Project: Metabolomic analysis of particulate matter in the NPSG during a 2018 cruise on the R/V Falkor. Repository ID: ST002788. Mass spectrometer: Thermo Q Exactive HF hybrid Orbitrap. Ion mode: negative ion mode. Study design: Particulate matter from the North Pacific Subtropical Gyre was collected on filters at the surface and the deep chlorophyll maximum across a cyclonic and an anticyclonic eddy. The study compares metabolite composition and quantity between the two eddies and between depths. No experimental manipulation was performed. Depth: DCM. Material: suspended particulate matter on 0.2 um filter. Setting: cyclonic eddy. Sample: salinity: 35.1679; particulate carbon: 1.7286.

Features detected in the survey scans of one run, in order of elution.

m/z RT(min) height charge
187.097 9.67 1.5e5 -
60.967 9.68 4.3e5 -
133.051 9.68 1.7e5 -
263.114 9.68 1.5e5 -
91.058 9.68 8.7e4 -
201.077 9.70 2.5e5 -
173.081 9.70 1.9e5 -
227.365 9.70 1.3e5 -
122.035 9.70 1.1e5 -
235.082 9.70 8.4e4 -
75.008 9.71 2.2e5 -
158.008 9.71 1.0e5 -
123.901 9.73 6.2e5 -
155.058 9.73 2.2e5 -
262.103 9.73 1.3e5 -
135.944 9.73 9.4e4 -
255.088 9.73 9.2e4 -
60.869 9.74 3.9e5 -
125.899 9.74 2.6e5 -
143.034 9.74 8.4e4 -
148.961 9.76 6.1e5 -
128.032 9.76 4.4e5 -
273.098 9.76 1.2e5 -
256.947 9.76 1.0e5 -
116.928 9.76 9.4e4 -
117.003 9.76 7.7e4 -
60.870 9.77 4.8e5 -
136.076 9.77 1.1e5 -
65.013 9.79 6.6e5 -
92.024 9.79 5.7e5 -
66.009 9.79 5.4e5 -
68.013 9.79 5.0e5 -
136.051 9.79 4.6e5 -
163.062 9.79 4.5e5 -
121.051 9.79 4.4e5 -
159.066 9.79 4.3e5 -
82.029 9.79 4.3e5 -
148.051 9.79 4.3e5 -
134.035 9.79 4.0e5 -
105.045 9.79 3.7e5 -
82.040 9.79 3.6e5 -
171.067 9.79 3.4e5 -
157.051 9.79 3.1e5 -
107.024 9.79 2.9e5 -
65.997 9.79 2.6e5 -
162.067 9.79 2.5e5 -
93.008 9.79 2.4e5 -
186.078 9.79 2.4e5 -
147.067 9.79 2.3e5 -
95.024 9.79 2.3e5 -
149.046 9.79 2.1e5 -
129.091 9.79 2.0e5 -
108.019 9.79 1.7e5 -
97.040 9.79 1.1e5 -
317.161 9.79 1.1e5 -
184.007 9.79 1.0e5 -
115.075 9.80 4.1e5 -
118.040 9.80 2.9e5 -
215.092 9.80 2.3e5 -
110.035 9.80 2.1e5 -
185.082 9.80 1.8e5 -
233.103 9.80 1.7e5 -
61.009 9.80 1.7e5 -
124.051 9.80 1.7e5 -
247.082 9.80 1.2e5 -
103.039 9.80 1.0e5 -
60.979 9.82 1.4e5 -
150.959 9.82 8.9e4 -
113.023 9.82 7.4e4 -
115.003 9.83 6.4e5 -
175.061 9.83 3.2e5 -
71.013 9.83 2.3e5 -
61.037 9.83 1.1e5 -
168.004 9.83 9.9e4 -
143.070 9.85 4.1e5 -
133.051 9.85 2.4e5 -
198.078 9.85 1.5e5 -
249.098 9.85 1.5e5 -
96.008 9.85 1.1e5 -
187.061 9.87 2.5e5 -
277.130 9.87 2.5e5 -
61.036 9.87 2.2e5 -
203.092 9.87 2.1e5 -
291.145 9.87 9.0e4 -
206.075 9.88 2.2e5 -
213.149 9.88 1.9e5 -
60.974 9.88 1.6e5 -
227.362 9.90 1.6e5 -
203.056 9.90 1.1e5 -
145.061 9.91 2.0e5 -
117.055 9.91 9.5e4 -
152.970 9.91 7.6e4 -
267.072 9.93 5.1e5 -
99.044 9.93 2.8e5 -
284.268 9.94 1.8e5 -
201.113 9.94 1.1e5 -
91.029 9.96 6.3e5 -
120.056 9.96 4.0e5 -
123.055 9.96 2.8e5 -
107.043 9.96 2.5e5 -
150.066 9.96 2.5e5 -
114.019 9.96 1.6e5 -
93.008 9.96 1.4e5 -
153.018 9.96 1.3e5 -
134.071 9.96 1.1e5 -
134.864 9.97 5.4e5 -
142.916 9.97 2.0e5 -
74.024 9.97 1.2e5 -
111.019 9.97 1.1e5 -
199.061 9.97 7.8e4 -
227.365 9.99 1.9e5 -
245.103 9.99 1.5e5 -
60.974 9.99 1.4e5 -
125.035 9.99 1.2e5 -
128.034 9.99 1.2e5 -
174.048 9.99 9.8e4 -
166.054 10.00 2.1e5 -
96.911 10.00 1.6e5 -
219.087 10.02 3.0e5 -
144.056 10.02 1.1e5 -
271.119 10.02 1.1e5 -
273.098 10.02 1.1e5 -
235.082 10.02 8.3e4 -
231.087 10.03 2.2e5 -
333.156 10.03 1.4e5 -
116.019 10.03 1.1e5 -
127.896 10.03 9.4e4 -
131.034 10.05 4.1e5 -
389.126 10.05 3.1e5 -
256.237 10.05 2.6e5 -
275.114 10.05 1.2e5 -
185.154 10.05 1.1e5 -
377.086 10.06 1.4e5 -
391.124 10.06 9.2e4 -
161.081 10.08 2.8e5 -
138.019 10.08 8.4e4 -
352.146 10.09 3.6e5 -
375.119 10.09 2.1e5 -
136.076 10.09 1.6e5 -
111.044 10.09 1.3e5 -
149.962 10.09 9.8e4 -
101.060 10.11 2.8e5 -
60.957 10.11 2.6e5 -
61.027 10.11 2.3e5 -
363.079 10.11 1.1e5 -
96.008 10.11 1.0e5 -
199.170 10.14 3.1e5 -
97.065 10.14 1.7e5 -
151.039 10.14 9.4e4 -
198.956 10.14 9.3e4 -
61.001 10.15 6.2e5 -
61.009 10.15 2.1e5 -
195.030 10.15 1.1e5 -
61.027 10.17 2.4e5 -
243.124 10.17 2.1e5 -
113.060 10.17 1.6e5 -
135.944 10.17 1.1e5 -
60.967 10.18 5.7e5 -
115.039 10.18 3.1e5 -
256.947 10.18 1.1e5 -
162.048 10.18 9.8e4 -
117.003 10.20 8.8e4 -
121.028 10.21 4.6e5 -
157.123 10.21 2.9e5 -
103.998 10.21 1.1e5 -
174.940 10.21 9.4e4 -
61.010 10.23 1.3e5 -
150.950 10.23 8.6e4 -
307.140 10.24 1.3e5 -
153.018 10.26 1.2e5 -
180.958 10.26 1.1e5 -
65.013 10.27 3.4e5 -
259.119 10.27 2.5e5 -
65.997 10.27 1.8e5 -
171.138 10.27 1.6e5 -
100.039 10.27 8.3e4 -
72.008 10.29 9.7e4 -
60.869 10.31 5.5e5 -
157.086 10.31 1.5e5 -
60.975 10.32 1.3e5 -
237.124 10.32 1.2e5 -
249.098 10.32 7.8e4 -
127.039 10.34 2.9e5 -
217.072 10.34 1.4e5 -
61.004 10.34 1.2e5 -
148.051 10.35 3.4e5 -
83.049 10.35 1.5e5 -
147.067 10.35 1.1e5 -
150.959 10.35 9.5e4 -
60.974 10.37 1.6e5 -
155.071 10.37 1.2e5 -
245.103 10.37 1.2e5 -
96.008 10.38 9.3e4 -
60.957 10.40 2.6e5 -
74.024 10.40 2.4e5 -
174.889 10.40 1.3e5 -
99.019 10.40 9.6e4 -
60.870 10.41 5.7e5 -
61.009 10.41 1.8e5 -
256.947 10.41 1.1e5 -
192.972 10.43 1.8e5 -
153.019 10.43 8.8e4 -
61.017 10.46 4.2e5 -
85.028 10.46 3.7e5 -
154.947 10.46 2.1e5 -
61.010 10.46 1.5e5 -
144.056 10.46 1.2e5 -
275.114 10.46 9.2e4 -
180.030 10.46 7.9e4 -
121.051 10.47 3.9e5 -
118.040 10.47 3.9e5 -
134.035 10.47 3.3e5 -
130.040 10.47 3.3e5 -
105.045 10.47 3.0e5 -
157.051 10.47 2.9e5 -
163.062 10.47 2.5e5 -
122.035 10.47 2.3e5 -
162.067 10.47 1.8e5 -
61.005 10.47 1.3e5 -
94.963 10.47 9.6e4 -
60.982 10.49 4.8e5 -
158.008 10.49 9.9e4 -
172.957 10.50 4.1e5 -
221.067 10.50 1.8e5 -
116.933 10.50 1.5e5 -
273.098 10.50 1.0e5 -
227.367 10.52 1.9e5 -
149.994 10.52 1.6e5 -
95.979 10.53 3.5e5 -
307.140 10.53 1.1e5 -
101.023 10.55 2.4e5 -
96.976 10.55 2.4e5 -
191.975 10.55 1.7e5 -
103.039 10.55 1.2e5 -
180.958 10.58 1.5e5 -
134.960 10.59 3.1e5 -
127.896 10.59 1.3e5 -
65.013 10.61 1.3e5 -
83.049 10.61 1.2e5 -
346.056 10.61 1.0e5 -
291.145 10.62 9.3e4 -
114.935 10.64 3.2e5 -
60.979 10.64 1.2e5 -
60.974 10.65 1.8e5 -
152.970 10.65 7.6e4 -
133.984 10.69 3.8e5 -
352.045 10.69 1.2e5 -
100.039 10.69 9.2e4 -
134.981 10.70 4.5e5 -
130.040 10.70 3.5e5 -
61.027 10.70 2.6e5 -
227.364 10.70 1.8e5 -
273.135 10.70 1.6e5 -
289.130 10.72 2.1e5 -
152.035 10.72 1.1e5 -
273.098 10.72 9.2e4 -
65.013 10.73 4.0e5 -
110.035 10.73 1.6e5 -
138.066 10.73 1.5e5 -
307.140 10.73 9.0e4 -
72.008 10.73 8.3e4 -
180.030 10.73 8.0e4 -
71.013 10.75 1.4e5 -
128.034 10.76 2.9e5 -
102.055 10.76 2.5e5 -
186.025 10.76 2.0e5 -
229.108 10.76 8.0e4 -
249.977 10.78 6.6e5 -
217.108 10.78 1.5e5 -
256.947 10.78 1.1e5 -
174.940 10.78 1.1e5 -
247.082 10.78 8.3e4 -
61.009 10.79 1.8e5 -
96.008 10.79 1.1e5 -
185.154 10.79 9.7e4 -
111.008 10.81 1.1e5 -
150.959 10.81 9.5e4 -
275.114 10.81 8.5e4 -
93.008 10.82 2.2e5 -
317.055 10.84 4.9e5 -
82.029 10.84 2.9e5 -
64.000 10.84 1.3e5 -
94.963 10.84 1.3e5 -
137.035 10.84 1.2e5 -
61.003 10.85 2.5e5 -
61.027 10.85 2.0e5 -
60.870 10.87 5.2e5 -
317.161 10.87 1.1e5 -
153.018 10.88 1.3e5 -
111.044 10.88 9.4e4 -
352.045 10.90 9.5e4 -
189.040 10.91 2.7e5 -
196.025 10.91 2.0e5 -
118.040 10.93 4.9e5 -
120.056 10.93 4.8e5 -
121.051 10.93 4.8e5 -
105.045 10.93 3.7e5 -
90.009 10.93 2.7e5 -
146.071 10.93 2.0e5 -
61.009 10.93 1.5e5 -
180.030 10.93 9.0e4 -
89.013 10.93 8.2e4 -
191.056 10.94 6.5e5 -
92.024 10.94 5.9e5 -
136.051 10.94 5.0e5 -
134.035 10.94 4.8e5 -
163.062 10.94 4.8e5 -
130.040 10.94 4.8e5 -
171.067 10.94 4.7e5 -
65.013 10.94 4.5e5 -
157.051 10.94 4.4e5 -
133.051 10.94 3.9e5 -
186.078 10.94 3.7e5 -
82.040 10.94 3.6e5 -
123.055 10.94 3.6e5 -
162.067 10.94 2.7e5 -
189.077 10.94 2.6e5 -
147.067 10.94 2.5e5 -
111.055 10.94 2.3e5 -
121.040 10.94 2.2e5 -
97.040 10.94 1.6e5 -
133.040 10.94 1.3e5 -
237.124 10.94 1.1e5 -
150.959 10.96 1.4e5 -
375.119 10.97 2.0e5 -
61.036 11.00 2.2e5 -
389.127 11.00 1.6e5 -
155.071 11.00 8.2e4 -
352.146 11.02 3.8e5 -
162.048 11.02 1.0e5 -
71.013 11.02 9.7e4 -
201.113 11.02 9.5e4 -
60.869 11.03 5.8e5 -
131.034 11.03 5.1e5 -
61.002 11.03 3.5e5 -
102.988 11.03 2.1e5 -
117.055 11.03 8.6e4 -
135.970 11.05 3.0e5 -
61.009 11.05 1.9e5 -
149.994 11.05 1.6e5 -
199.097 11.05 8.5e4 -
60.979 11.06 2.0e5 -
132.029 11.08 2.1e5 -
99.019 11.08 1.2e5 -
203.056 11.08 1.1e5 -
111.019 11.08 7.9e4 -
83.049 11.10 1.8e5 -
195.029 11.10 8.6e4 -
94.963 11.11 8.1e4 -
346.872 11.13 6.7e5 -
348.870 11.13 5.4e5 -
132.867 11.13 4.2e5 -
171.102 11.13 1.6e5 -
60.870 11.14 6.0e5 -
60.974 11.14 1.3e5 -
217.108 11.14 1.2e5 -
333.156 11.14 1.0e5 -
115.075 11.16 4.3e5 -
113.060 11.16 1.1e5 -
68.013 11.20 6.1e5 -
82.029 11.20 6.0e5 -
92.024 11.20 5.3e5 -
148.051 11.20 5.3e5 -
163.062 11.20 3.6e5 -
122.035 11.20 3.6e5 -
150.066 11.20 2.7e5 -
108.019 11.20 2.5e5 -
138.066 11.20 2.4e5 -
162.067 11.20 2.1e5 -
114.019 11.20 1.7e5 -
93.008 11.20 1.7e5 -
149.046 11.20 1.6e5 -
61.010 11.20 1.6e5 -
134.071 11.20 1.5e5 -
121.040 11.20 1.1e5 -
127.896 11.22 1.3e5 -
64.000 11.22 1.3e5 -
129.055 11.23 4.0e5 -
87.044 11.23 3.7e5 -
72.008 11.23 9.6e4 -
65.997 11.25 3.1e5 -
94.913 11.25 2.8e5 -
124.051 11.25 2.4e5 -
95.024 11.25 2.4e5 -
137.035 11.25 1.9e5 -
125.035 11.25 1.3e5 -
96.008 11.25 1.2e5 -
60.979 11.26 1.4e5 -
198.956 11.26 9.0e4 -
61.027 11.28 2.8e5 -
560.876 11.28 1.9e5 -
103.039 11.28 1.6e5 -
214.933 11.29 1.2e5 -
112.985 11.29 1.0e5 -
116.019 11.29 9.6e4 -
80.011 11.31 6.8e5 -
156.942 11.31 4.2e5 -
157.015 11.31 1.8e5 -
156.000 11.32 1.9e5 -
68.013 11.34 5.9e5 -
